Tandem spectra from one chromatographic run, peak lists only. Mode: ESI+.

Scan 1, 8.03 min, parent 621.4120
peak_list = [(621.4160,100.0),(619.4020,44.2),(619.4557,24.5),(158.0237,19.3),(267.1239,19.0),(597.4503,18.6),(94.0647,18.2),(164.9331,17.8),(385.2419,17.1),(213.1134,16.4),(228.1803,16.4),(258.1443,16.4),(538.4031,16.4),(333.9992,16.0),(340.3600,16.0),(554.3041,16.0),(228.1533,15.6),(579.1736,15.2),(188.9482,14.9),(244.9504,14.5),(563.2621,14.5),(541.4462,14.1),(577.3597,14.1),(461.2700,13.8),(129.0932,13.4),(240.9552,13.4),(581.3743,13.4),(128.9553,13.0),(243.1439,13.0),(619.4377,13.0),(309.1237,12.6),(371.1954,12.6),(291.9389,12.3),(330.7950,12.3),(410.1615,12.3),(579.3721,11.9)]

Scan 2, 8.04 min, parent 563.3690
peak_list = [(563.3727,100.0),(561.3786,40.0),(282.2704,19.0),(108.0812,14.9),(437.2677,14.4),(332.1829,14.1),(393.2011,14.1),(226.9613,13.8),(375.2520,13.8),(173.0805,13.6),(488.3604,13.3),(252.8759,12.6),(364.2529,12.6),(275.1730,12.3),(248.1336,12.0),(145.0677,11.3),(202.1291,11.0),(308.1656,11.0),(343.0367,11.0),(523.2842,11.0),(561.3231,11.0),(158.9584,10.5),(290.8449,10.3),(184.8889,10.0),(560.3912,9.5),(359.8749,9.0),(365.7017,9.0),(403.3296,9.0),(109.0746,8.7),(380.0792,8.7),(528.3491,8.7),(119.1544,8.5),(560.3231,8.5),(374.9745,8.2),(552.9927,8.2),(136.0780,7.9)]

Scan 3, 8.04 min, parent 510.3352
peak_list = [(507.3339,100.0),(107.0902,75.4),(267.0881,75.4),(351.3140,72.6),(489.2537,69.9),(118.0857,63.0),(151.0640,63.0),(339.2466,63.0),(318.8112,61.6),(122.0725,60.3),(133.0833,60.3),(469.3742,60.3),(106.0649,58.9),(132.9869,58.9),(257.2018,57.5),(135.1115,56.2),(203.0226,56.2),(245.2152,54.8),(364.7811,54.8),(508.3000,54.8),(330.8140,53.4),(508.4481,53.4),(225.1091,52.0),(452.2987,52.0),(201.8050,50.7),(285.2712,50.7),(319.2663,50.7),(346.3551,50.7),(389.8221,50.7),(234.0899,49.3),(244.9722,49.3),(281.8259,48.0),(311.1496,48.0),(282.1400,46.6),(282.8258,45.2),(286.9579,45.2)]

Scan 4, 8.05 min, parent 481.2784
peak_list = [(481.2852,100.0),(181.0921,10.3),(230.1690,9.1),(245.1374,9.1),(334.1702,9.0),(218.8699,8.7),(245.2184,8.7),(129.9957,8.5),(186.1327,8.5),(246.1856,8.3),(271.1794,7.8),(284.2435,7.7),(293.1202,7.7),(335.2189,7.5),(200.1150,7.4),(167.0281,7.2),(186.0811,7.2),(204.0989,7.2),(262.1540,7.2),(361.6897,7.2),(446.2703,7.2),(339.1551,7.0),(161.1342,6.9),(206.8721,6.9),(215.1230,6.9),(332.0016,6.9),(313.1647,6.7),(392.2664,6.7),(406.7304,6.7),(207.0239,6.5),(240.1301,6.5),(132.0773,6.4),(219.9903,6.4),(235.0546,6.4),(236.8662,6.4),(263.1658,6.4)]

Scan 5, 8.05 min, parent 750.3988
peak_list = [(709.3796,100.0),(711.3806,62.6),(710.3814,57.0),(693.3495,22.9),(712.3845,15.5),(694.3503,9.1),(695.3484,7.1),(653.3201,5.9),(696.3400,5.6),(713.3921,4.4),(521.2208,4.3),(655.3215,4.2),(441.2947,4.0),(487.1826,4.0),(333.0609,3.6),(691.1292,3.3),(481.2792,3.2),(571.2402,3.1),(505.1835,3.1),(654.3217,3.1),(331.1432,3.0),(634.9258,3.0),(321.2646,2.8),(335.0768,2.8),(290.2920,2.7),(369.2692,2.7),(151.0763,2.6),(440.2904,2.6),(109.1079,2.6),(226.8894,2.6),(522.7974,2.6),(656.3198,2.6),(430.9232,2.5),(501.8366,2.5),(640.2632,2.5),(147.1126,2.5)]

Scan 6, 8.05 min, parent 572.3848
peak_list = [(572.3887,100.0),(266.1409,66.5),(400.2530,58.8),(248.1307,50.0),(460.2693,33.0),(235.0562,31.3),(512.3669,30.8),(157.0994,30.2),(267.8857,30.2),(401.2463,29.7),(317.1716,28.6),(225.8922,28.0),(430.1096,26.9),(569.5005,26.9),(459.8691,26.4),(493.3390,26.4),(570.8502,26.4),(138.1289,25.8),(513.3820,25.8),(388.1147,25.3),(570.2892,25.3),(145.0486,24.7),(249.1581,24.7),(175.1134,24.2),(493.2506,24.2),(523.2935,24.2),(552.5016,23.6),(463.2728,23.1),(569.3766,23.1),(129.9835,22.5),(267.1356,22.5),(431.2248,22.5),(542.3220,22.5),(570.4252,22.5),(220.1350,22.0),(288.1298,22.0)]

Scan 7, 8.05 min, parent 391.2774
peak_list = [(149.0226,100.0),(389.2571,31.1),(240.1737,22.2),(105.0099,21.0),(134.0932,20.2),(162.9962,19.8),(105.0670,19.5),(287.1873,19.1),(186.8883,18.3),(174.1269,17.1),(121.0258,16.7),(223.1514,16.3),(121.0959,16.0),(194.9873,16.0),(222.2693,15.6),(279.1198,15.6),(158.0939,15.2),(150.0259,14.8),(360.1545,14.8),(212.1267,14.4),(265.8341,14.4),(129.9949,14.0),(388.3892,14.0),(227.0244,13.2),(333.1886,13.2),(215.0354,12.8),(108.9769,12.5),(333.2358,12.5),(176.1525,11.7),(182.9180,11.7),(184.8911,11.3),(375.1943,8.2),(159.9109,7.4),(185.0508,7.4),(380.2151,4.3),(273.2384,2.7)]

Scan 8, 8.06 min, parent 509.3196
peak_list = [(507.3144,100.0),(330.3029,96.7),(419.1428,90.3),(236.8693,87.1),(351.1351,85.4),(287.1710,75.8),(397.1697,74.2),(201.1327,72.6),(245.1499,72.6),(226.9584,71.0),(318.7994,71.0),(139.0732,67.7),(317.7957,67.7),(506.3427,67.7),(297.0144,64.5),(289.1808,62.9),(290.7975,61.3),(325.2187,61.3),(483.3373,61.3),(296.1883,59.6),(312.7985,59.6),(334.1630,58.0),(274.8001,53.2),(281.1147,53.2),(299.0588,53.2),(364.2872,53.2),(507.7304,53.2),(122.0991,51.6),(123.1171,51.6),(292.8920,51.6),(452.2819,51.6),(187.0706,50.0),(381.7885,50.0),(466.1647,50.0),(359.7957,48.4),(427.2415,48.4)]

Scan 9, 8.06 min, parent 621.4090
peak_list = [(619.4215,100.0),(239.0892,44.8),(240.9609,44.2),(311.2919,41.7),(618.9214,38.1),(589.3778,37.4),(618.4146,36.8),(613.3908,36.2),(618.0283,34.4),(368.9633,33.1),(337.1348,32.5),(226.9554,31.3),(348.7856,30.7),(540.0764,30.7),(249.1267,30.1),(197.1137,29.5),(232.1602,29.5),(163.1310,28.8),(538.2693,28.8),(533.2340,28.2),(618.4787,28.2),(579.3235,27.6),(137.1318,27.0),(546.2178,25.2),(619.4760,25.2),(174.1269,24.5),(444.1201,24.5),(577.3264,24.5),(501.7965,23.3),(163.1132,22.7),(304.8727,22.7),(361.2961,22.7),(581.4680,22.7),(313.2386,22.1),(577.1829,22.1),(617.4692,22.1)]

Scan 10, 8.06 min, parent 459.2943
peak_list = [(235.0501,100.0),(347.1756,48.2),(291.1133,47.1),(159.0252,23.1),(147.1118,22.7),(236.0520,16.2),(246.1092,14.9),(292.1179,14.9),(99.9947,14.0),(216.1020,13.1),(148.1258,12.2),(142.0226,12.0),(366.0749,11.6),(134.1094,11.3),(457.3161,11.3),(105.0711,10.7),(186.0946,10.7),(354.2188,10.4),(204.2355,10.2),(215.0938,10.2),(184.8857,9.8),(237.0868,9.8),(444.1201,9.8),(186.0621,9.6),(457.4479,9.6),(149.0210,9.3),(326.1742,9.3),(400.2537,9.3),(151.9779,9.1),(132.0956,8.7),(171.0208,8.7),(293.7953,8.7),(336.9521,8.7),(457.3520,8.7),(316.3037,8.4),(356.2181,8.4)]

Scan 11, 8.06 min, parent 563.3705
peak_list = [(563.3734,100.0),(310.3192,38.9),(561.3929,38.2),(226.9517,29.6),(108.0822,23.9),(469.3243,20.4),(561.3271,20.4),(279.1659,19.6),(481.8027,19.3),(523.6806,17.9),(308.2285,17.5),(397.1062,17.1),(407.2846,16.8),(158.0238,16.4),(149.1376,16.1),(292.9806,15.7),(539.6047,15.7),(521.3557,15.4),(523.2925,15.0),(315.1720,14.6),(452.2396,14.6),(455.1011,14.6),(523.3983,14.6),(525.3900,14.6),(377.1824,14.3),(128.9554,13.9),(281.2888,13.9),(519.3853,13.9),(219.0791,13.6),(301.2173,13.6),(259.1880,13.2),(307.1114,13.2),(333.2395,13.2),(282.8292,12.9),(346.7887,12.9),(392.2231,12.9)]

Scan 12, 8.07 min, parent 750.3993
peak_list = [(709.3760,100.0),(710.3809,60.1),(711.3779,49.9),(695.3516,18.8),(712.3784,16.7),(693.3426,9.4),(694.3511,9.1),(653.3235,6.8),(713.3869,6.7),(441.2798,5.3),(655.3132,5.2),(331.1451,4.4),(709.4944,4.1),(505.1883,3.9),(387.2028,3.0),(637.2878,2.9),(523.2235,2.8),(696.3535,2.8),(631.4279,2.7),(708.3034,2.7),(711.2072,2.7),(251.0791,2.6),(473.1491,2.6),(172.1075,2.5),(487.1819,2.5),(401.1943,2.4),(686.4273,2.4),(118.8567,2.3),(308.8816,2.3),(424.2712,2.3),(426.2455,2.3),(305.2161,2.3),(709.4752,2.3),(235.1015,2.3),(435.2838,2.3),(668.4457,2.3)]

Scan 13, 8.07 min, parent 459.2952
peak_list = [(291.1107,100.0),(347.1794,42.2),(235.0506,40.0),(292.1153,34.4),(457.3446,31.6),(184.8852,24.4),(147.1170,19.1),(213.1449,16.6),(438.3246,16.6),(180.9980,15.9),(236.0498,15.6),(325.2790,15.6),(417.3304,14.7),(337.0755,14.4),(368.3586,14.4),(382.3167,14.4),(140.9215,13.7),(232.8243,13.7),(214.1456,13.4),(186.8906,13.1),(210.1249,13.1),(243.1341,13.1),(301.1614,13.1),(408.0954,13.1),(159.0145,12.8),(409.1133,12.8),(412.3968,12.8),(313.2414,12.5),(457.3102,12.2),(457.4341,12.2),(320.1767,11.9),(329.2721,11.9),(294.2178,11.6),(95.0865,11.2),(246.1071,11.2),(348.1825,11.2)]

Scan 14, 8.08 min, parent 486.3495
peak_list = [(116.0521,100.0),(486.3557,99.3),(321.1288,60.9),(374.2325,51.1),(375.2268,42.8),(377.1751,42.8),(117.0504,41.4),(378.1988,41.4),(320.8323,38.4),(447.5357,38.4),(144.0766,37.6),(205.2032,37.6),(293.2320,36.1),(190.1535,35.3),(484.3588,35.3),(94.0664,34.6),(191.1483,34.6),(335.1109,33.8),(211.2401,33.1),(256.1713,32.3),(276.1505,32.3),(226.9369,31.6),(129.9916,30.1),(291.8737,30.1),(317.9578,30.1),(440.3354,30.1),(97.1000,29.3),(290.1489,29.3),(334.1804,29.3),(447.2747,29.3),(47.9384,28.6),(151.0881,28.6),(220.2112,28.6),(265.0592,28.6),(483.2796,28.6),(141.0302,27.8)]

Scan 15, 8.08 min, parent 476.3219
peak_list = [(235.0519,100.0),(291.1119,67.4),(347.1788,65.7),(348.1909,42.0),(474.3726,36.1),(147.1178,30.8),(268.1001,30.8),(148.0673,28.4),(348.1123,28.4),(256.1426,27.8),(123.0792,26.6),(419.2477,26.6),(102.0047,26.0),(130.8264,26.0),(105.8946,24.9),(216.0986,24.9),(238.1539,24.9),(255.0671,24.9),(345.1737,24.9),(362.2038,24.9),(217.1708,24.3),(237.0525,24.3),(243.1744,24.3),(364.1914,23.1),(473.3374,23.1),(348.1846,22.5),(236.0475,21.3),(404.2432,21.3),(438.2912,21.3),(141.0113,20.7),(174.0241,20.7),(203.1272,20.7),(225.9036,20.7),(320.8644,20.7),(184.8878,20.1),(274.0016,20.1)]

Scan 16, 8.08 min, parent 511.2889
peak_list = [(511.2899,100.0),(184.8902,30.0),(507.8189,23.1),(202.0309,21.9),(267.1038,20.4),(444.8198,20.4),(406.2038,20.0),(353.8921,19.6),(409.9994,18.8),(223.1241,18.5),(318.7857,18.1),(508.3180,18.1),(220.9769,16.9),(253.8987,16.9),(149.0814,16.5),(216.2449,16.1),(296.1465,15.8),(413.2905,15.8),(244.1624,15.4),(277.8068,15.4),(334.8138,15.4),(408.8476,15.4),(509.3749,15.4),(149.0255,15.0),(196.8813,15.0),(224.8698,15.0),(293.8765,15.0),(509.3181,15.0),(204.1696,14.6),(225.0996,14.6),(336.8052,14.6),(469.3835,14.6),(135.0419,14.2),(179.0246,14.2),(214.1631,14.2),(305.7936,14.2)]

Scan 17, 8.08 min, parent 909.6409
peak_list = [(909.6434,100.0),(486.1312,57.7),(685.4343,36.3),(298.8757,33.5),(265.9828,27.5),(347.7856,27.5),(113.0575,25.8),(639.9041,25.8),(488.1571,25.3),(288.1521,24.7),(549.0344,24.2),(215.9231,23.6),(409.2622,23.6),(788.1907,23.6),(423.8163,23.1),(433.2348,23.1),(115.0790,22.5),(333.2750,22.5),(117.0883,21.4),(476.8214,21.4),(364.7614,20.9),(344.2093,20.3),(519.4657,20.3),(669.7225,20.3),(248.1657,19.2),(445.2229,19.2),(473.7055,19.2),(484.1329,19.2),(602.7490,19.2),(617.4381,19.2),(667.8643,19.2),(350.9739,18.7),(501.8800,18.7),(525.3522,18.7),(581.3779,18.7),(617.3689,18.7)]

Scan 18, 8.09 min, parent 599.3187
peak_list = [(599.3240,100.0),(513.2695,3.1),(240.1145,3.1),(596.3972,3.0),(208.8948,2.9),(109.1076,2.8),(191.1759,2.8),(531.4188,2.8),(505.5206,2.8),(234.1350,2.7),(513.3867,2.7),(205.0037,2.7),(109.0764,2.6),(595.4027,2.6),(365.2975,2.5),(340.3429,2.5),(409.6891,2.5),(503.0445,2.5),(527.4208,2.5),(235.0648,2.4),(365.2443,2.4),(406.8700,2.4),(319.1411,2.3),(369.2105,2.3),(213.1333,2.3),(224.9175,2.3),(312.2946,2.3),(371.3672,2.3),(120.9861,2.2),(184.8906,2.2),(187.1274,2.2),(483.5681,2.2),(580.5959,2.2),(328.1606,2.2),(423.2756,2.2),(447.2915,2.2)]

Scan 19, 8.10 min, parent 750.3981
peak_list = [(709.3793,100.0),(711.3789,69.9),(710.3832,46.7),(712.3814,20.0),(693.3431,17.9),(695.3471,15.0),(694.3561,11.0),(653.3135,5.5),(639.2639,5.4),(713.3812,4.7),(331.1367,4.3),(333.0672,4.3),(447.1479,4.0),(696.3469,3.8),(654.3072,3.3),(441.2897,3.2),(522.2083,3.0),(351.0796,2.9),(655.3222,2.8),(387.2112,2.6),(187.9150,2.3),(503.2006,2.3),(709.0362,2.3),(355.3800,2.2),(458.2303,2.2),(487.1829,2.2),(637.2812,2.2),(638.2847,2.2),(158.9652,2.1),(696.5955,2.1),(473.1251,2.1),(488.1896,2.1),(698.9456,2.1),(714.3790,2.1),(727.1230,2.1),(424.0825,2.0)]

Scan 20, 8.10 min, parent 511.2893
peak_list = [(511.2861,100.0),(509.3242,15.7),(250.1701,10.6),(292.1797,10.3),(152.1075,10.1),(306.1312,10.1),(469.3532,10.1),(331.1889,9.7),(371.2456,9.5),(198.1344,9.3),(509.2563,9.3),(509.3689,9.3),(252.8753,9.1),(193.1983,8.8),(425.2884,8.8),(109.1304,8.6),(235.1411,8.6),(360.3349,8.6),(185.1342,8.4),(383.1927,8.4),(400.4717,8.2),(490.3008,8.2),(122.0964,7.5),(215.7826,7.5),(237.2578,7.5),(225.9065,7.3),(353.2258,7.3),(381.8225,7.3),(491.2709,7.3),(298.8549,7.1),(301.8075,7.1),(245.8103,6.9),(262.1533,6.9),(497.4442,6.9),(508.3108,6.9),(184.8949,6.7)]

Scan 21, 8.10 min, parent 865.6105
peak_list = [(245.0401,100.0),(226.9518,91.7),(863.3243,91.7),(605.8948,88.4),(421.4552,86.7),(551.7050,86.7),(375.1200,85.0),(473.3156,85.0),(108.0850,83.3),(589.9078,83.3),(781.0043,83.3),(107.9733,81.7),(379.0700,81.7),(329.1925,78.3),(429.2957,78.3),(203.1299,76.7),(287.0314,75.0),(326.0547,75.0),(779.2198,75.0),(862.5811,75.0),(378.9771,73.3),(217.1003,71.7),(228.1918,71.7),(633.4506,71.7),(726.9781,71.7),(861.9330,70.0),(352.8331,68.3),(815.8711,68.3),(861.6876,68.3),(263.1790,66.7),(652.6291,66.7),(511.3277,65.0),(622.5027,65.0),(255.2419,61.7),(305.1917,61.7),(315.1111,61.7)]

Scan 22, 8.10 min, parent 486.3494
peak_list = [(321.1197,100.0),(284.8102,67.3),(138.0747,57.0),(155.0352,51.4),(165.1577,49.5),(265.0728,47.7),(449.3184,47.7),(259.2610,45.8),(168.0737,44.9),(171.8620,44.9),(377.1866,44.9),(184.8798,43.9),(226.1010,43.9),(317.1353,42.0),(484.4932,42.0),(105.0647,41.1),(116.0547,41.1),(150.9633,41.1),(224.8846,41.1),(433.2408,41.1),(190.9860,37.4),(197.1159,36.4),(256.2541,36.4),(419.3169,36.4),(317.9474,34.6),(385.2643,34.6),(306.2148,33.6),(273.0732,32.7),(295.0889,32.7),(484.3695,32.7),(213.0083,31.8),(213.7933,31.8),(129.9900,30.8),(473.1857,30.8),(484.2685,30.8),(484.4852,29.9)]

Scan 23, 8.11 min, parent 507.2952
peak_list = [(505.3303,100.0),(265.0586,23.1),(116.8364,16.9),(166.0645,14.4),(314.7332,14.2),(221.1396,13.6),(121.1021,13.3),(321.1096,12.8),(135.1135,12.2),(184.8855,12.2),(210.1220,11.9),(156.9618,11.7),(279.1818,11.4),(174.1475,11.1),(189.0271,11.1),(119.0868,10.8),(465.3063,10.8),(109.0993,10.6),(176.0701,10.3),(487.3437,10.3),(184.1228,10.0),(297.0993,10.0),(353.2931,10.0),(377.1986,10.0),(391.2253,10.0),(123.0902,9.7),(229.9782,9.7),(120.1250,9.4),(226.7449,9.4),(84.0625,9.2),(267.8882,9.2),(346.0432,9.2),(361.0833,9.2),(387.3494,9.2),(504.3040,8.9),(463.3016,8.6)]

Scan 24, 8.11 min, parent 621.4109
peak_list = [(621.4161,100.0),(619.4092,14.5),(95.0865,14.3),(252.9006,10.7),(311.3004,10.7),(481.7489,10.7),(181.1104,10.5),(240.9583,10.3),(459.3046,10.3),(169.1281,9.8),(329.0950,9.8),(119.0846,9.6),(327.0869,9.6),(430.2818,9.6),(92.9424,9.4),(164.1132,9.4),(195.1286,9.4),(603.2961,9.4),(618.3895,9.4),(109.0993,9.1),(291.3026,9.1),(451.3542,9.1),(470.7902,9.1),(193.0158,8.9),(559.4175,8.9),(189.1065,8.7),(567.3304,8.7),(184.8906,8.5),(309.2629,8.5),(340.3465,8.5),(341.3570,8.5),(581.4689,8.3),(619.9077,8.3),(170.9422,8.0),(324.2172,8.0),(409.1494,7.8)]

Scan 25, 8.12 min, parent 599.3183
peak_list = [(599.3271,100.0),(158.9620,21.4),(597.4574,18.2),(596.3737,16.1),(264.0066,12.9),(304.9835,12.7),(152.1494,12.4),(499.7959,12.4),(225.1118,11.5),(242.1267,11.5),(329.2398,11.5),(147.1210,11.3),(263.1503,10.6),(596.8757,10.4),(129.9833,10.1),(178.9182,10.1),(387.2480,10.1),(126.9626,9.9),(152.9976,9.9),(172.9206,9.9),(371.1681,9.9),(597.3918,9.9),(173.1144,9.7),(178.9971,9.7),(583.3621,9.7),(184.8817,9.4),(283.2694,9.4),(340.3607,9.4),(423.3497,9.4),(567.5207,9.4),(596.7201,9.4),(597.3335,9.4),(259.0851,9.2),(467.8156,9.2),(503.3619,9.0),(108.0831,8.8)]

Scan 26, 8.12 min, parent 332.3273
peak_list = [(330.2806,100.0),(314.2458,92.8),(315.2536,42.5),(300.2273,35.6),(314.1921,21.6),(316.2657,20.1),(230.1526,19.3),(299.1203,14.9),(108.0562,14.7),(263.1438,14.7),(260.2043,14.1),(224.1780,13.8),(242.2782,13.8),(329.2362,13.8),(91.0564,13.2),(184.1149,13.2),(186.0971,13.2),(189.1477,12.9),(293.8154,12.9),(298.2191,12.9),(305.1920,12.9),(171.9849,12.6),(310.8018,12.6),(198.0786,12.4),(315.1680,12.4),(54.9730,11.8),(119.0847,11.8),(149.1155,11.8),(175.1288,11.8),(240.2504,11.8),(281.2344,11.8),(231.1569,11.5),(244.1687,11.5),(272.1337,11.5),(286.1523,11.5),(223.1214,11.2)]

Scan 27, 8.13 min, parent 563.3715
peak_list = [(563.3752,100.0),(561.3892,21.6),(560.4864,16.8),(448.3364,14.5),(518.3599,14.0),(181.0892,13.8),(525.1748,13.5),(560.4409,13.3),(342.1301,12.3),(137.1270,12.0),(184.8962,11.8),(226.9460,11.8),(116.0720,11.5),(158.9607,11.3),(330.2048,11.3),(107.0489,10.5),(346.7956,10.5),(522.3052,10.5),(237.1048,10.3),(310.3177,10.3),(446.2359,10.3),(460.5601,10.3),(291.8773,10.0),(560.4532,10.0),(561.3074,10.0),(64.0436,9.8),(225.2073,9.8),(461.2010,9.8),(281.2945,9.5),(560.5297,9.3),(282.2734,8.8),(557.7811,8.8),(318.1821,8.3),(332.3240,8.3),(396.1504,8.3),(530.2682,8.3)]

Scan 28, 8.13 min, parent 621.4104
peak_list = [(621.4171,100.0),(619.4404,17.7),(242.7465,15.7),(498.3286,15.2),(594.6992,12.3),(619.9090,12.1),(311.8834,11.6),(202.0310,11.1),(196.2397,10.8),(311.2825,10.8),(453.3528,10.8),(619.4082,10.8),(128.9484,10.5),(129.9901,10.5),(185.1588,10.5),(420.2185,10.5),(311.2888,10.3),(312.3054,10.3),(387.0914,10.3),(430.2782,10.3),(577.3356,10.3),(170.9346,10.0),(182.9500,10.0),(242.9574,10.0),(318.1147,10.0),(240.9536,9.8),(249.1892,9.5),(534.3184,9.5),(180.0915,9.3),(618.4974,9.3),(271.1594,9.0),(449.2303,9.0),(537.3961,8.7),(579.3246,8.7),(583.4583,8.7),(595.2332,8.5)]

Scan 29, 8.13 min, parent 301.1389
peak_list = [(198.1290,100.0),(185.1237,69.9),(212.2433,63.1),(284.1324,48.1),(128.0527,46.6),(168.0868,40.6),(180.0862,39.8),(282.1531,36.8),(127.8883,35.3),(91.0593,34.6),(169.0847,34.6),(149.1131,33.8),(146.0810,33.1),(144.9740,32.3),(171.9614,31.6),(168.9135,30.8),(212.1408,30.8),(197.1201,29.3),(286.1052,29.3),(209.0935,28.6),(299.2114,28.6),(150.0893,27.8),(183.1062,27.8),(165.9800,27.1),(240.2288,27.1),(242.1763,27.1),(128.1067,26.3),(160.1045,26.3),(204.1783,22.6),(184.8935,19.5),(299.1548,18.8),(255.1913,16.5),(287.3015,10.5)]

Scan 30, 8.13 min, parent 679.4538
peak_list = [(679.4571,100.0),(677.4397,23.7),(146.0689,17.7),(123.1191,17.1),(606.7924,17.1),(439.2048,16.5),(661.4559,16.2),(286.1152,15.3),(226.9520,15.0),(261.0783,14.1),(383.1230,14.1),(440.2001,14.1),(163.9809,13.8),(424.0584,13.8),(677.1348,13.8),(485.2814,13.2),(524.3405,13.2),(159.9761,12.9),(163.8586,12.9),(191.0715,12.9),(197.9162,12.9),(313.0269,12.9),(458.3459,12.9),(487.2960,12.9),(512.4091,12.9),(205.9911,12.6),(567.3358,12.6),(241.2294,12.3),(271.1561,12.3),(343.0953,12.3),(633.9323,12.3),(675.4578,12.3),(477.3344,12.0),(568.8538,12.0),(601.3430,12.0),(546.9894,11.7)]

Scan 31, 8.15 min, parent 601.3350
peak_list = [(601.3408,100.0),(599.3179,8.3),(580.4140,4.2),(599.3704,4.2),(124.1637,4.0),(221.1812,4.0),(303.2549,3.8),(170.0484,3.8),(495.2807,3.8),(110.8631,3.7),(272.1500,3.6),(344.1947,3.6),(468.7932,3.5),(598.3936,3.5),(227.1949,3.4),(355.3690,3.4),(438.8041,3.4),(510.5363,3.4),(412.4577,3.3),(527.3389,3.3),(575.3662,3.3),(99.0494,3.2),(163.0392,3.2),(309.1144,3.2),(408.6909,3.2),(561.3922,3.2),(597.4932,3.2),(226.9490,3.1),(368.1526,3.1),(578.4401,3.1),(197.9779,3.0),(460.2909,3.0),(495.1479,3.0),(565.0955,3.0),(510.1946,3.0)]

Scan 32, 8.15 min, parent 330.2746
peak_list = [(330.2762,100.0),(314.2477,98.3),(316.2628,29.8),(92.0620,22.7),(195.8049,21.9),(300.2393,21.4),(68.0530,21.0),(184.1256,21.0),(106.0627,20.2),(270.1377,20.2),(167.0716,19.8),(53.9141,19.3),(176.1073,19.3),(193.0768,18.1),(301.1788,18.1),(91.0526,17.7),(122.0679,17.7),(133.0785,17.7),(148.0965,17.7),(110.1037,16.8),(312.2390,16.8),(211.1245,16.4),(286.1387,16.4),(188.1035,16.0),(235.8927,16.0),(240.2674,16.0),(275.1626,16.0),(185.1100,15.6),(241.2726,15.6),(259.1426,15.6),(315.2503,15.6),(117.0712,15.1),(230.1534,15.1),(305.1920,15.1),(186.1730,14.7),(271.1527,14.3)]

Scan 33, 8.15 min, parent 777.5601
peak_list = [(777.5680,100.0),(775.9348,12.3),(774.5439,11.3),(107.9672,10.5),(774.1451,7.0),(298.8587,6.4),(740.4243,6.2),(282.0327,6.1),(667.4739,6.1),(752.4526,6.1),(236.2107,6.0),(226.9460,5.8),(389.2480,5.8),(438.2914,5.8),(256.9238,5.3),(291.8943,5.3),(299.0548,5.2),(342.7156,5.2),(365.2521,5.2),(626.6019,5.2),(712.4818,5.2),(775.7297,5.2),(180.0674,4.9),(522.1959,4.9),(734.4896,4.9),(775.2032,4.9),(721.4564,4.8),(332.3166,4.7),(449.1922,4.7),(479.9818,4.7),(757.5112,4.7),(133.0831,4.5),(544.2927,4.5),(724.4694,4.5),(733.7508,4.5),(751.9831,4.5)]

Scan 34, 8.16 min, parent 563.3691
peak_list = [(563.3701,100.0),(561.3900,35.0),(300.9302,19.1),(133.0877,17.5),(331.2037,17.5),(184.8961,17.2),(122.0921,15.9),(171.1350,15.9),(158.9682,15.6),(445.5045,15.6),(522.3915,14.1),(120.0641,13.4),(190.8156,13.1),(561.4818,13.1),(449.2302,12.8),(89.9449,12.5),(134.1714,12.5),(522.3278,12.5),(310.3036,12.2),(559.4039,12.2),(281.2811,11.6),(450.3234,11.6),(129.9833,11.2),(523.4064,11.2),(182.9015,10.9),(288.1657,10.9),(450.2854,10.9),(560.4327,10.9),(199.1107,10.6),(226.9370,10.6),(267.0259,10.6),(492.3572,10.6),(314.0382,10.3),(520.3674,10.3),(404.2008,10.0),(519.3889,10.0)]

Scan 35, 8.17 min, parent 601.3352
peak_list = [(601.3383,100.0),(599.4562,5.8),(501.4084,4.8),(129.9880,4.6),(599.2662,4.5),(211.1142,4.3),(361.3073,4.3),(528.4233,4.2),(599.3242,4.2),(119.0870,4.0),(173.1381,4.0),(284.1628,4.0),(314.3279,4.0),(446.7578,3.9),(581.5469,3.9),(212.1758,3.8),(252.1104,3.8),(322.8539,3.8),(495.3212,3.8),(502.5812,3.8),(179.1767,3.7),(283.2443,3.7),(320.2449,3.7),(528.8947,3.7),(583.6992,3.7),(145.1036,3.6),(183.1199,3.6),(105.0690,3.5),(584.3196,3.4),(152.1520,3.3),(410.4799,3.3),(597.8297,3.3),(599.3971,3.3),(133.0764,3.3),(404.1013,3.3),(472.3212,3.3)]

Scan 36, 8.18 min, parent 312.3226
peak_list = [(241.8421,100.0),(215.0907,94.7),(310.2549,89.5),(224.1633,85.9),(271.1105,85.9),(171.0953,84.2),(184.1120,82.5),(210.1253,82.5),(143.0610,77.2),(242.1858,77.2),(211.1392,73.7),(173.1721,71.9),(188.1392,71.9),(264.1362,71.9),(110.0621,70.2),(225.1209,68.4),(154.0656,64.9),(199.1306,64.9),(131.0727,59.6),(182.0951,59.6),(268.0941,54.4),(282.1400,54.4),(52.9395,52.6),(210.8877,50.9),(240.1489,47.4),(281.1179,42.1),(123.1170,36.8),(269.1281,33.3),(243.0569,24.6),(198.1152,19.3)]

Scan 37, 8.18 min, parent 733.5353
peak_list = [(733.5419,100.0),(730.4788,9.0),(158.9592,8.0),(730.0955,7.4),(631.3597,6.1),(186.1081,5.5),(189.1753,5.4),(226.9548,5.3),(550.8184,5.2),(438.2670,4.9),(184.8964,4.8),(271.1465,4.7),(699.0313,4.7),(170.9712,4.6),(690.4905,4.6),(218.1960,4.4),(186.0592,4.3),(248.1223,4.3),(725.0865,4.3),(689.9206,4.2),(428.2580,4.1),(648.3644,4.1),(730.9724,4.1),(731.3114,4.1),(237.1296,4.0),(614.8257,4.0),(620.5242,4.0),(154.1101,3.9),(612.8927,3.9),(714.5721,3.9),(199.1503,3.8),(329.2365,3.8),(554.3835,3.8),(691.6259,3.8),(730.7894,3.8),(267.1661,3.7)]

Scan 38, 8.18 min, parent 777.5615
peak_list = [(777.5605,100.0),(251.0844,26.0),(455.2877,24.0),(601.3875,23.5),(270.1217,22.3),(249.1203,21.9),(331.2113,21.9),(133.0830,21.4),(459.2458,20.6),(496.2652,20.6),(576.6854,20.6),(338.1566,20.2),(182.9879,19.3),(505.3425,19.3),(313.1891,18.9),(249.2302,18.5),(380.3158,18.5),(126.8820,18.1),(184.0016,18.1),(294.1398,18.1),(663.4493,18.1),(218.0520,17.7),(233.1710,17.7),(422.2614,17.7),(610.2692,17.2),(711.5533,17.2),(231.0515,16.8),(246.1167,16.8),(495.2857,16.8),(775.5660,16.8),(263.1240,16.4),(360.3356,16.4),(615.3786,16.4),(678.4879,16.4),(774.4863,16.4),(419.7417,16.0)]

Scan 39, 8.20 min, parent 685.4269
peak_list = [(683.4229,100.0),(158.9660,40.0),(557.1479,37.3),(657.7514,36.7),(177.1155,34.7),(331.1864,33.3),(577.4023,33.3),(199.0944,32.7),(214.9714,32.7),(305.0467,32.7),(683.1680,32.7),(683.4957,32.0),(266.9973,31.3),(630.4656,31.3),(312.2990,30.7),(348.3400,30.7),(356.0681,30.0),(645.5070,30.0),(682.4337,30.0),(86.9670,29.3),(345.3560,29.3),(583.3922,28.7),(502.2339,28.0),(226.9555,27.3),(339.3020,27.3),(347.2858,27.3),(407.0961,27.3),(447.2971,27.3),(531.7142,27.3),(579.1742,27.3),(148.1138,26.7),(175.1318,26.7),(225.0376,26.7),(654.6821,26.7),(228.1374,26.0),(473.2782,26.0)]

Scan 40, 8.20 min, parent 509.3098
peak_list = [(509.3126,100.0),(507.3336,18.2),(179.0648,11.8),(290.0040,11.6),(160.0973,11.0),(153.1285,10.8),(507.3754,10.8),(506.3827,10.6),(171.0994,10.4),(287.1672,10.4),(132.0819,10.0),(409.1749,10.0),(127.1424,9.8),(319.2274,9.8),(382.3140,9.2),(101.0944,9.0),(507.6590,9.0),(269.2363,8.8),(365.2150,8.8),(238.8370,8.6),(247.9126,8.6),(276.8067,8.6),(389.3157,8.4),(171.1563,8.2),(367.0468,8.2),(446.0267,8.2),(506.3484,8.2),(56.9488,8.0),(505.3492,8.0),(260.0476,7.8),(268.9098,7.6),(274.8036,7.6),(337.0839,7.6),(172.1393,7.1),(261.1368,7.1),(319.8038,7.1)]

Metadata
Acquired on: maXis
Preparation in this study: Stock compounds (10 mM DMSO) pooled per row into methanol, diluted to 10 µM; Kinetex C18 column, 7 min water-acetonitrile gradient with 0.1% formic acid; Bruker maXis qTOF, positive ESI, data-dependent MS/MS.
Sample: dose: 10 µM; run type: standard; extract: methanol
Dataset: NIH Pharmacologically Active Library
Repository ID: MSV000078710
